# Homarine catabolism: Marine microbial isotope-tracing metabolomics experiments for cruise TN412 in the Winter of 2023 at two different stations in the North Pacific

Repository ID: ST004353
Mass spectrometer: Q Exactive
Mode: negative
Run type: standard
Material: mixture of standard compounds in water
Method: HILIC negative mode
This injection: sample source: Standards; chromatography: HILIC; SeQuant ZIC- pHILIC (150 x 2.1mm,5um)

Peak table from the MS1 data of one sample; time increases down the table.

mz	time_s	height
92.024	291	1.3e5
212.019	291	6.6e4
61.004	291	4.5e4
172.957	292	7.8e4
136.027	292	6.1e4
170.082	293	3.7e4
117.018	293	3.2e4
238.128	294	6.8e4
283.629	294	4.6e4
117.055	294	3.7e4
107.049	294	3.5e4
115.075	295	1.5e5
226.964	295	3.8e4
133.032	295	3.8e4
221.154	295	6.8e4
230.139	295	6.4e4
116.933	295	3.5e4
79.956	298	4.7e4
165.040	298	4.0e4
97.028	298	3.4e4
86.024	300	4.0e4
292.140	301	5.1e4
145.050	301	3.1e4
116.042	303	4.4e4
281.249	303	4.0e4
117.055	304	3.6e4
186.150	304	3.3e4
184.007	304	3.2e4
376.123	305	5.2e4
123.901	305	3.9e4
337.331	305	3.8e4
212.016	305	6.1e4
82.960	305	4.0e4
233.041	305	3.3e4
61.027	307	8.2e4
107.049	309	3.7e4
77.968	313	3.7e4
154.947	313	3.7e4
61.027	314	6.8e4
107.035	315	1.7e5
